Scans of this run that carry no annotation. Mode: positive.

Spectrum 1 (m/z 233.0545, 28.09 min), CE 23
61.9968: 11; 88.9783: 22; 134.0163: 11; 180.2100: 12; 202.0777: 63; 233.0542: 100

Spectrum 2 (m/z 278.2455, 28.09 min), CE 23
53.6108: 19; 78.6515: 18; 81.7522: 19; 86.4139: 20; 98.3120: 19; 101.5202: 23; 104.3471: 20; 136.6049: 20; 202.0782: 100; 278.2462: 22

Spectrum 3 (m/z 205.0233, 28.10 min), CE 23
88.9783: 24; 205.0233: 100

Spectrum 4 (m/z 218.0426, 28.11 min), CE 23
50.7899: 16; 72.3091: 15; 73.8553: 17; 141.2462: 16; 176.5459: 17; 202.0895: 31; 218.0428: 100

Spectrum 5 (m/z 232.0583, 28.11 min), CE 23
84.0433: 11; 92.9790: 14; 93.8573: 11; 137.8890: 13; 232.0581: 100

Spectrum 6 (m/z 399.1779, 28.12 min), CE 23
68.0941: 1; 162.8712: 2; 358.0635: 1; 399.1776: 100

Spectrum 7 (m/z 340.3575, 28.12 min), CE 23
79.0716: 13; 130.8400: 14; 134.8904: 15; 202.0894: 28; 228.9589: 29; 228.9712: 27; 340.3581: 100

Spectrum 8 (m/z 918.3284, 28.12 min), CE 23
202.0893: 100; 207.0627: 47; 342.1941: 47; 624.4177: 46; 642.3130: 44; 731.1365: 52

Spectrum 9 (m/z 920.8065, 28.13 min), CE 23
129.1133: 82; 156.0700: 100; 168.1799: 85; 235.2082: 84; 280.7204: 96; 354.3755: 85

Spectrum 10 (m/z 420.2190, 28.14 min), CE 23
88.9783: 63; 96.0068: 49; 153.9327: 48; 202.0895: 100; 217.1297: 48; 228.9581: 67; 228.9711: 88; 230.0704: 53; 240.2407: 52; 250.1444: 48

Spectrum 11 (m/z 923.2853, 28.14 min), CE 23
202.0893: 25; 240.1421: 13; 258.9920: 12; 323.2256: 12; 494.4276: 12; 777.5680: 14; 923.2829: 100

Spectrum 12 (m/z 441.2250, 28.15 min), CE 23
61.9933: 3; 69.9995: 3; 386.9813: 4; 409.6750: 4; 441.2242: 100

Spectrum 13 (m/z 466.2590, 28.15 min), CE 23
108.0023: 61; 128.1392: 71; 165.0423: 71; 228.9691: 100; 241.8831: 67; 331.2929: 68

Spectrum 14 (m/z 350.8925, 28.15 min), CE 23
74.8271: 79; 83.6962: 84; 105.8190: 81; 147.9586: 83; 169.3330: 82; 221.6502: 98; 235.8619: 77; 250.6968: 84; 300.9348: 86; 336.4950: 100

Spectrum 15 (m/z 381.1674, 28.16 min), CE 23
119.8793: 4; 123.1055: 4; 202.0894: 7; 333.6540: 4; 341.3684: 4; 381.1671: 100

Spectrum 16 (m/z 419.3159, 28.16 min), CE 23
50.9864: 45; 53.9099: 50; 202.0892: 100; 321.8968: 46

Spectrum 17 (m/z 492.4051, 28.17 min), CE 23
171.9061: 67; 175.9836: 65; 202.0894: 100; 228.9675: 98; 287.1721: 64; 325.1777: 64; 336.3710: 65; 342.7011: 77; 391.8634: 66; 416.1929: 68

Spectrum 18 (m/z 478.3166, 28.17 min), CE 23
56.0053: 74; 61.9714: 67; 228.9659: 100; 258.0057: 84; 355.8352: 77; 464.3073: 76; 470.7646: 75

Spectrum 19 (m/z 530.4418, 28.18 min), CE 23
58.1566: 77; 66.1410: 84; 69.9878: 90; 78.9822: 79; 100.9079: 85; 124.4553: 100; 127.4652: 94; 262.5921: 87

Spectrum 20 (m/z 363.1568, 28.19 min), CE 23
66.0240: 20; 88.9782: 25; 107.9025: 19; 108.8438: 21; 202.0894: 39; 233.0558: 23; 363.1556: 100

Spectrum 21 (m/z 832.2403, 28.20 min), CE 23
149.0449: 12; 221.0839: 11; 239.0952: 26; 281.0505: 19; 299.0625: 33; 335.7590: 9; 355.0698: 100; 359.0276: 14; 415.0374: 19; 429.0890: 13

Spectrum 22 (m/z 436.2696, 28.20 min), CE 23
75.5816: 69; 76.7041: 100; 79.7009: 75; 109.9086: 76; 130.2090: 69; 147.5276: 68; 165.4923: 83; 220.4461: 75; 276.7769: 76; 278.3556: 76

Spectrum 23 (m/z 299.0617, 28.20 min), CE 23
113.0243: 59; 126.8422: 57; 225.1276: 83; 228.9631: 100; 250.2862: 70

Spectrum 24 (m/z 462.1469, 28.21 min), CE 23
88.9785: 100; 132.9425: 83; 195.2408: 78; 225.7941: 82; 301.1222: 95

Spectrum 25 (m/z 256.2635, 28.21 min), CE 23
256.2632: 100

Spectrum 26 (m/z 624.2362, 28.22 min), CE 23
65.9784: 84; 126.9676: 71; 157.0094: 92; 332.7096: 82; 388.3461: 86; 409.3977: 100; 511.7993: 98

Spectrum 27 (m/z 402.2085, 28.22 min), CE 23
94.0513: 45; 106.0331: 46; 186.1930: 48; 202.0893: 100; 228.9590: 97; 228.9716: 79

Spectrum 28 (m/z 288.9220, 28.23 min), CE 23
73.1078: 75; 87.9294: 63; 102.0531: 70; 218.9972: 66; 228.9625: 100

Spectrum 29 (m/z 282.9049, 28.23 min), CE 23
52.4118: 100; 55.1789: 86; 66.9185: 92; 94.8544: 96; 196.5748: 98; 206.4056: 86

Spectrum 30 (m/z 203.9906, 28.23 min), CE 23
57.9767: 15; 66.9625: 13; 77.0578: 13; 127.0393: 16; 149.8294: 13; 191.0319: 14; 203.9901: 100

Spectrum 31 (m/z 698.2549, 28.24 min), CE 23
94.9004: 58; 153.1536: 68; 247.8486: 81; 288.3304: 63; 295.1041: 100; 343.7843: 68; 581.3254: 63; 661.6871: 69

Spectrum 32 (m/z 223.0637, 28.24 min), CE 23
107.8783: 25; 136.0255: 22; 148.8282: 21; 193.7880: 22; 223.0639: 100

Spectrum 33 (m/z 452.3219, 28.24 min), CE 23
62.0448: 100; 67.8912: 82; 85.9021: 90; 123.0381: 82; 195.8168: 88

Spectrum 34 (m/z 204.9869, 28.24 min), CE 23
187.9067: 10; 204.9870: 100

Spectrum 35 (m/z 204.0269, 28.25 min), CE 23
77.0475: 12; 167.9786: 12; 204.0271: 100

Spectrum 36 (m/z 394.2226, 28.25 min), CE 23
62.8896: 51; 156.9141: 42; 202.0895: 100; 228.9675: 67; 279.1749: 44; 279.2844: 47

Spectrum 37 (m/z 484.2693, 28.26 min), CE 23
88.9782: 48; 91.9263: 47; 118.9508: 48; 171.8058: 50; 173.1569: 51; 327.3170: 47; 379.8831: 46; 439.2151: 44; 484.2744: 100

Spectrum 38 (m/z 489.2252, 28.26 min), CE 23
61.0027: 7; 68.0798: 8; 96.9911: 7; 139.0479: 7; 189.1716: 7; 317.6781: 8; 380.3312: 8; 389.0661: 7; 451.1832: 7; 489.2248: 100

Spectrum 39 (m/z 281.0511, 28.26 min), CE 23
51.1389: 35; 64.5055: 36; 65.2058: 38; 86.6270: 41; 222.4006: 35; 258.7990: 37; 281.0522: 100

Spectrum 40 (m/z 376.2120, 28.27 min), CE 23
51.5403: 44; 56.6558: 46; 58.7816: 44; 67.1610: 46; 75.4353: 44; 82.2977: 49; 84.0473: 48; 88.9783: 52; 215.7230: 44; 228.9688: 100

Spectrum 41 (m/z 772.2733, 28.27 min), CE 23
87.9817: 63; 88.9784: 76; 107.9670: 66; 116.9769: 62; 202.0892: 100; 227.9136: 59; 247.2222: 59; 295.1033: 89; 502.7565: 67; 679.9839: 58

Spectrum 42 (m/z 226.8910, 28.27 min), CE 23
71.4904: 67; 75.4829: 83; 76.4032: 72; 107.7549: 65; 154.3527: 65; 181.4167: 60; 203.1362: 62; 204.3029: 65; 226.8911: 100

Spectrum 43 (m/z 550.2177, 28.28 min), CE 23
74.0820: 87; 88.9782: 100; 240.2073: 100; 323.1743: 100

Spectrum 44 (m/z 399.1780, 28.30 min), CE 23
168.8592: 2; 179.1237: 2; 180.8682: 2; 228.9689: 2; 265.2693: 2; 348.3354: 2; 368.1195: 2; 399.1776: 100

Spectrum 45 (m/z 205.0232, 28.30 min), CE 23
88.9782: 24; 89.1206: 11; 91.1282: 9; 185.0091: 11; 202.0893: 20; 205.0234: 100

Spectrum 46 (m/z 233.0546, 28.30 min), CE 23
88.9782: 28; 104.0216: 10; 228.9677: 12; 233.0542: 100

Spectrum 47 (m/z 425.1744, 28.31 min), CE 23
70.0773: 30; 82.0990: 26; 87.9830: 27; 179.0399: 36; 206.2196: 35; 250.1747: 37; 342.7548: 37; 425.1753: 100

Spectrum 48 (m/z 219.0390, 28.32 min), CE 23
106.1001: 16; 111.0492: 16; 145.9842: 14; 158.1257: 15; 188.1964: 17; 193.2434: 15; 202.0779: 100; 219.0392: 67

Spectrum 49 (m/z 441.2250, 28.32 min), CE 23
202.0773: 20; 441.2243: 100

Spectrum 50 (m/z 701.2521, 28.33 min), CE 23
80.9478: 20; 124.8688: 19; 128.0472: 19; 202.0776: 100; 203.0844: 22; 210.8923: 20; 222.2767: 23; 228.9674: 44; 271.9282: 21; 423.7015: 20

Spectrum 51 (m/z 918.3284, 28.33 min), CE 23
99.0215: 14; 110.1046: 17; 202.0777: 100; 217.8900: 17; 252.7268: 16; 318.6923: 16; 540.3956: 16

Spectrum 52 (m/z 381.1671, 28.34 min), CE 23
57.4963: 6; 65.5799: 8; 80.5418: 6; 86.2524: 6; 158.4710: 7; 160.2915: 6; 202.0780: 41; 381.1672: 100

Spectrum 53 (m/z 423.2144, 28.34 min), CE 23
143.9564: 9; 202.0780: 49; 329.3719: 9; 345.3055: 9; 405.7030: 11; 423.2138: 100

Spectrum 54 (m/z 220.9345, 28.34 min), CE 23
90.9768: 49; 165.9694: 17; 202.0778: 100; 209.0768: 16

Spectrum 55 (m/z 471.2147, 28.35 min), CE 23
202.0775: 100; 251.0501: 21; 265.9146: 20; 386.3311: 18; 422.9989: 20; 449.1169: 17; 471.2145: 77

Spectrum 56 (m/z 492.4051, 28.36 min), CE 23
116.8887: 15; 146.0429: 20; 192.1204: 17; 202.0779: 100; 203.0823: 16

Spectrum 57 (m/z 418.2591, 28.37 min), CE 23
71.9472: 86; 160.8109: 90; 204.9590: 84; 312.9589: 86; 357.8028: 100; 413.2038: 88

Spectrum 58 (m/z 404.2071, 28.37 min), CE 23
102.0814: 88; 114.9434: 100; 171.8353: 85; 232.1658: 99; 248.7602: 98

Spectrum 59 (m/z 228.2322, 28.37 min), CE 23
56.0855: 22; 115.8649: 22; 213.2058: 20; 228.2322: 100

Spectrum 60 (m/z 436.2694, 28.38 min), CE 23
50.9046: 44; 55.0168: 43; 79.0682: 47; 89.0825: 45; 100.9232: 46; 155.9404: 42; 202.0659: 100; 249.8834: 43; 405.7045: 57

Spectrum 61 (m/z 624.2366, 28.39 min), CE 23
108.9408: 100; 119.1211: 87; 244.8281: 99; 328.0590: 96

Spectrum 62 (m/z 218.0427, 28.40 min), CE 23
190.9165: 19; 218.0425: 100

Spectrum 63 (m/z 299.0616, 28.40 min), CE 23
79.9867: 90; 115.1230: 79; 142.9613: 100; 184.8642: 85; 223.1678: 93; 225.1271: 92; 299.0614: 90

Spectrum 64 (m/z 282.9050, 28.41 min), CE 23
114.0212: 100; 211.0763: 70; 228.9675: 85; 230.8726: 76; 275.0669: 82

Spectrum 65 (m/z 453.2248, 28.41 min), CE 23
88.9782: 25; 110.9893: 20; 221.8890: 25; 228.9654: 100; 231.7901: 23; 245.8441: 23; 248.0257: 20; 415.3596: 20; 453.2241: 69

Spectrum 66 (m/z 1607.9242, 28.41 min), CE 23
202.0893: 100; 242.5577: 69; 242.5730: 69; 438.0887: 67; 444.4116: 65; 888.5978: 75; 1139.2961: 77; 1170.4473: 83; 1246.5975: 71; 1476.7050: 90

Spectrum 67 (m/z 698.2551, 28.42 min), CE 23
77.1027: 55; 88.9781: 71; 105.9800: 50; 134.9151: 48; 141.1575: 50; 149.1893: 44; 228.9638: 100; 235.1012: 52; 268.1689: 48; 295.1031: 61

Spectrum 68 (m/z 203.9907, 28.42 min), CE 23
60.0902: 14; 111.8401: 16; 141.0060: 14; 202.0895: 28; 203.9903: 100

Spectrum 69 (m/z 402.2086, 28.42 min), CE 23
69.8933: 69; 180.8809: 66; 193.9792: 65; 222.7979: 64; 228.9638: 100; 348.4194: 70

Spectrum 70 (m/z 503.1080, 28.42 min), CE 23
73.0180: 40; 104.8898: 42; 149.0448: 64; 197.9860: 41; 202.0895: 74; 220.9328: 41; 281.0513: 69; 299.0609: 100; 359.0306: 53; 415.0367: 89

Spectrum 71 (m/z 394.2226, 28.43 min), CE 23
52.9208: 72; 81.9950: 70; 101.1164: 84; 147.9814: 78; 228.9642: 100; 357.3734: 67

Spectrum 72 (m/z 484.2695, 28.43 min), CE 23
59.9202: 62; 62.9703: 60; 87.8726: 62; 202.0894: 100; 206.8631: 88; 228.9642: 77; 379.8218: 59; 423.3032: 61

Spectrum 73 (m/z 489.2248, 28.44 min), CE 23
68.9839: 6; 214.1004: 6; 219.9544: 5; 228.9691: 9; 320.1163: 6; 473.9276: 6; 489.2246: 100

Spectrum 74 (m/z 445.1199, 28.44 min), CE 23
56.0130: 83; 85.8803: 100; 158.8445: 85; 187.8439: 92; 292.2165: 82; 299.3529: 90; 403.9661: 90; 424.2570: 86

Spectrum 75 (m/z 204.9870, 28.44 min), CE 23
88.9781: 14; 140.9726: 8; 202.0659: 19; 204.9870: 100

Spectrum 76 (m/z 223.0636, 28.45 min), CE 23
57.8965: 23; 70.9906: 25; 71.9077: 24; 73.0525: 23; 79.0156: 25; 100.9258: 26; 115.8358: 27; 132.1744: 23; 196.1496: 24; 223.0638: 100

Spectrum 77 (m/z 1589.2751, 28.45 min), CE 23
150.4744: 66; 202.0893: 100; 252.6995: 69; 256.7405: 61; 461.8115: 66; 544.9970: 82; 545.9966: 81; 662.0244: 61; 745.3058: 62; 1035.8182: 68

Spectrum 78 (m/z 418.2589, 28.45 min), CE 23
54.0713: 49; 109.9431: 50; 202.0894: 100; 294.9223: 55

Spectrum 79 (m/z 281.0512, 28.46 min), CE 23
68.0573: 41; 99.8635: 34; 110.0082: 43; 113.9946: 41; 190.8275: 37; 245.2339: 42; 281.0508: 100

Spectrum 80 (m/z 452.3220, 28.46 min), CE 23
88.9784: 69; 102.9035: 54; 202.0894: 100; 393.4156: 54; 443.4444: 54

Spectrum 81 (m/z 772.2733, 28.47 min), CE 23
125.0024: 75; 164.9210: 94; 167.2042: 100; 203.2027: 94; 219.8718: 92; 231.2170: 88; 259.8305: 93; 263.9792: 86

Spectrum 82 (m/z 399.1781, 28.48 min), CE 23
68.8815: 2; 94.0168: 2; 153.9889: 2; 228.9641: 3; 399.1777: 100

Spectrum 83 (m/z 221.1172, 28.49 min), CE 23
82.1069: 7; 90.9769: 30; 123.9510: 7; 175.0912: 8; 221.1174: 100

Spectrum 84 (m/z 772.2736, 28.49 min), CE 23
88.9783: 71; 202.0894: 100; 333.7445: 75; 528.2572: 73; 549.2304: 72; 572.7274: 76; 618.5399: 65

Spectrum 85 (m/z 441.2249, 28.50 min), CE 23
72.9576: 4; 345.7137: 4; 441.2242: 100

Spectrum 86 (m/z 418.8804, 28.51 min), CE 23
55.9837: 73; 57.9979: 67; 66.0086: 71; 67.0001: 79; 88.9781: 100; 101.9734: 74; 117.9874: 71; 393.1437: 76

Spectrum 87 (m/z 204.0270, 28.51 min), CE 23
59.0327: 8; 73.0295: 8; 198.7784: 10; 204.0267: 100

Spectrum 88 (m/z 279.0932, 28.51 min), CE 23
61.8117: 6; 64.6977: 6; 82.1731: 6; 82.2755: 6; 110.7444: 5; 195.7474: 6; 202.0894: 11; 228.9647: 7; 272.6547: 6; 279.0931: 100

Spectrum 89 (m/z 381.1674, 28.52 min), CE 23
63.2044: 7; 81.8156: 5; 82.6207: 6; 119.1904: 5; 124.7759: 5; 128.2316: 6; 153.7025: 5; 381.1668: 100

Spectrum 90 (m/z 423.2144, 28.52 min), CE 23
88.9782: 11; 164.9205: 10; 199.7746: 9; 228.9632: 15; 230.7398: 10; 271.9373: 10; 280.3382: 10; 311.2070: 11; 423.2141: 100

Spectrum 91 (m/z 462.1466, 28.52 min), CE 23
177.0745: 90; 212.1505: 91; 236.7536: 98; 358.3921: 100; 369.3731: 81

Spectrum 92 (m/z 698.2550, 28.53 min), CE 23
78.0185: 88; 80.9479: 98; 88.9782: 82; 142.9249: 97; 283.7643: 100; 293.9090: 92; 310.1001: 98; 650.8585: 85

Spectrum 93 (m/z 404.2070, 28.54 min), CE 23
53.0429: 51; 88.9783: 73; 148.0487: 52; 187.9382: 49; 202.0894: 100

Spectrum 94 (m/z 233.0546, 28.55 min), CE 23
77.9909: 11; 193.8987: 11; 202.0894: 20; 223.1580: 11; 233.0545: 100

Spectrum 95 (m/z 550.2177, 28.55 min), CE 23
65.9720: 46; 107.0126: 43; 202.0893: 100; 225.0204: 40; 228.9645: 50; 322.8732: 43; 401.7867: 43; 471.1064: 50; 494.9425: 44

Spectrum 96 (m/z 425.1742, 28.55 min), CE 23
160.0458: 37; 161.8240: 38; 339.3466: 31; 425.1747: 100

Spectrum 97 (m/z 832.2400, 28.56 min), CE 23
88.9781: 10; 221.0842: 22; 228.9660: 8; 239.0952: 10; 281.0514: 11; 299.0619: 34; 355.0700: 100; 415.0371: 16; 429.0898: 10; 503.1076: 14

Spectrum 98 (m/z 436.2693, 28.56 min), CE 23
69.7091: 95; 89.5127: 87; 98.3028: 100; 110.0475: 85; 160.2857: 82; 176.2950: 99; 238.3031: 82; 410.5522: 87

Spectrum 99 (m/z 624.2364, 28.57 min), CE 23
76.9970: 98; 78.9805: 83; 80.0507: 86; 88.9455: 81; 91.8798: 89; 308.9206: 100; 392.8338: 94

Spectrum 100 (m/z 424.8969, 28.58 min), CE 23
60.8868: 17; 100.1000: 21; 130.0145: 17; 169.9564: 17; 202.0775: 100; 218.0659: 19

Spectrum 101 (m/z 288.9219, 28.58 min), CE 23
168.8349: 19; 202.0777: 100; 220.9342: 41

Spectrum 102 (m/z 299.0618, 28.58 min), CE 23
69.8790: 15; 132.1015: 15; 202.0781: 100; 225.1277: 19; 228.9697: 19; 260.2874: 17

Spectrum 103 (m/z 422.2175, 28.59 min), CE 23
67.9370: 14; 79.8928: 13; 150.9321: 14; 202.0776: 100; 203.0815: 20; 228.9666: 22

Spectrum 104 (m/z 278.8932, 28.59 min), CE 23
69.9084: 14; 90.9894: 14; 119.9246: 14; 122.0536: 14; 141.9396: 15; 155.1795: 15; 202.0777: 100

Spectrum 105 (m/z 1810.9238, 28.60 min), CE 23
155.7234: 21; 166.4396: 24; 202.0778: 100; 228.9629: 78; 302.6768: 21; 354.1703: 20; 372.6340: 21; 483.7543: 22; 486.7097: 20; 1112.5366: 23

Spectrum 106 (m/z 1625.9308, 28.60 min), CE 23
153.8606: 19; 202.0770: 100; 203.0819: 20; 235.1830: 25; 301.3499: 18; 394.3970: 19; 451.7582: 24; 571.3183: 23; 638.4680: 20

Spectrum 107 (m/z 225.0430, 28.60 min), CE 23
59.9431: 19; 105.0986: 17; 110.1130: 18; 173.1834: 17; 195.8314: 20; 202.0782: 100; 225.0432: 90

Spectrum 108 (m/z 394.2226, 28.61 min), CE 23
202.0776: 100; 228.9622: 17; 286.3362: 16

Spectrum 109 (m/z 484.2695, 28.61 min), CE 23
55.0408: 16; 109.0810: 15; 147.0135: 14; 170.8379: 15; 186.1339: 14; 202.0777: 100; 228.9652: 22; 360.7751: 16; 459.0999: 17; 484.2751: 24

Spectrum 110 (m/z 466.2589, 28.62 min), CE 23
202.0778: 100; 202.0881: 18; 333.1909: 17; 443.9013: 17

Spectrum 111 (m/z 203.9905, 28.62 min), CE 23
52.9069: 17; 58.0144: 12; 88.9780: 17; 128.0890: 15; 202.0777: 100; 203.9908: 92

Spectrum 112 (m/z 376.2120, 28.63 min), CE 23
58.0053: 89; 58.8995: 74; 80.9958: 91; 193.2036: 83; 326.9429: 100

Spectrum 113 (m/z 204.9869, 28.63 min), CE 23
62.9646: 12; 142.9927: 10; 202.0895: 23; 204.9869: 100

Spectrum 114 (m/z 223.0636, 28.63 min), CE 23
51.0109: 23; 62.9315: 28; 97.9472: 25; 180.9440: 24; 202.0896: 54; 223.0636: 100

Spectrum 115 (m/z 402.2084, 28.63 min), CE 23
55.0732: 78; 62.0447: 80; 201.0279: 79; 236.0940: 74; 329.0094: 100; 382.2963: 78

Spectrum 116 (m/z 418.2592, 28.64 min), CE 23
190.0627: 77; 251.0729: 79; 289.3401: 77; 381.2965: 100

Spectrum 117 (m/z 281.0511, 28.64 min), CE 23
156.0095: 34; 208.0317: 30; 281.0511: 100

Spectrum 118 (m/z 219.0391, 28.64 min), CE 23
66.9508: 29; 219.0389: 100

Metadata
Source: Homo sapiens
Mass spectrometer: Thermo Orbitrap Exploris 240
Time: 24 hours post infection
Strain: HFF-hTERT fibroblasts
Material: cultured fibroblast cells
Treatment: HCMV infection (TB40/E-GFP)
This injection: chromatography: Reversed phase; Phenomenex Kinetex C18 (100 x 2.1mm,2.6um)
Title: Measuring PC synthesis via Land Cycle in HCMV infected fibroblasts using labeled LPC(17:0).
